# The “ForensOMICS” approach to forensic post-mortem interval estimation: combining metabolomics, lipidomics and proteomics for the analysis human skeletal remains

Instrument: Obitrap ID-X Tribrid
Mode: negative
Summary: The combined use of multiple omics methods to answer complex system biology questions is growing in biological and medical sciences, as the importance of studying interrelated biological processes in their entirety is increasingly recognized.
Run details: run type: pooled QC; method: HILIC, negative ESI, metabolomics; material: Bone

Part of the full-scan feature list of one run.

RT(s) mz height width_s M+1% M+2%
178 479.372 7.9e4 6 - -
178 369.299 7.8e4 5 - -
178 572.341 6.8e4 13 - -
178 779.559 6.5e4 16 - -
178 634.472 6.1e4 16 - -
178 757.157 6.1e4 9 - -
178 840.561 5.9e4 10 - -
178 485.209 5.7e4 6 - -
178 373.255 5.6e4 5 - -
178 611.413 5.6e4 6 - -
178 697.448 5.6e4 19 - -
178 568.086 5.2e4 5 - -
178 834.580 5.0e4 6 - -
178 777.550 4.6e4 10 - -
178 498.305 4.5e4 9 - -
178 632.458 4.4e4 9 - -
178 863.623 4.4e4 14 - -
178 779.490 4.3e4 3 - -
178 835.590 2.5e5 8 54 -
178 405.302 2.2e5 12 - -
178 400.146 1.7e5 8 36 -
178 725.481 1.2e5 12 - -
178 695.507 1.1e5 7 61 -
178 553.445 1.1e5 9 - -
178 580.462 7.5e4 10 - -
178 477.357 7.3e4 7 - -
178 594.851 6.3e4 13 - -
178 523.435 6.0e4 8 - -
178 665.428 5.9e4 9 - -
178 571.382 5.6e4 6 - -
178 681.454 5.5e4 8 60 -
179 589.518 1.4e5 5 53 -
179 390.890 1.2e5 8 - -
179 526.865 1.0e5 13 - -
179 541.372 1.0e5 5 30 -
179 441.357 8.7e4 6 - -
179 835.165 8.5e4 5 71 65
179 463.325 8.4e4 14 - -
179 407.351 7.3e4 7 - -
179 457.388 7.1e4 5 - -
179 895.649 6.1e4 7 - -
179 685.421 5.9e4 15 - -
179 806.582 5.6e4 10 - -
179 841.563 5.5e4 13 - -
179 1035.691 5.0e4 4 - -
179 576.429 4.9e4 6 - -
179 353.304 4.9e4 3 - -
179 642.480 4.9e4 6 - -
179 387.201 4.7e4 4 - -
179 894.642 4.6e4 9 - -
179 447.062 4.5e4 7 - -
180 764.576 1.5e5 16 - -
180 559.383 1.1e5 8 - -
180 618.351 7.4e4 17 - -
180 403.262 6.4e4 4 - -
180 636.518 5.9e4 6 - -
180 705.491 5.4e4 8 - -
180 709.487 2.2e5 9 40 -
180 947.584 1.3e5 4 - -
180 634.435 1.2e5 17 - -
180 552.365 1.2e5 5 44 -
180 458.877 1.0e5 14 - -
180 617.474 9.9e4 14 60 -
180 568.455 9.2e4 6 - -
180 665.508 8.3e4 4 - -
180 385.330 7.3e4 7 - -
180 402.143 6.5e4 8 - -
180 708.500 5.8e4 4 - -
180 898.720 4.7e4 5 - -
180 361.124 4.6e4 5 - -
181 993.588 9.6e4 4 93 -
181 641.476 7.3e4 12 - -
181 411.268 7.1e4 9 - -
181 384.310 6.9e4 8 - -
181 473.304 5.1e4 6 - -
181 701.162 4.9e4 6 - -
181 715.454 4.5e4 4 - -
181 645.128 2.1e5 5 49 71
181 639.536 1.5e5 6 54 -
181 577.445 1.3e5 6 53 -
181 360.266 1.2e5 5 - -
181 633.471 1.2e5 15 - -
181 681.481 1.0e5 5 - -
181 600.373 8.9e4 17 - -
181 701.419 8.5e4 22 - -
181 479.408 8.1e4 6 - -
181 649.124 5.5e4 5 - -
181 484.328 5.1e4 8 - -
181 643.374 5.0e4 7 - -
181 561.302 5.0e4 8 - -
181 645.448 4.7e4 2 - -
181 492.319 4.4e4 8 - -
182 391.260 1.9e5 4 29 36
182 387.095 1.8e5 5 31 -
182 731.439 1.6e5 14 - -
182 439.282 1.6e5 6 39 44
182 374.281 9.6e4 3 - -
182 407.188 9.5e4 4 - -
182 655.461 9.0e4 5 - -
182 633.340 8.8e4 24 - -
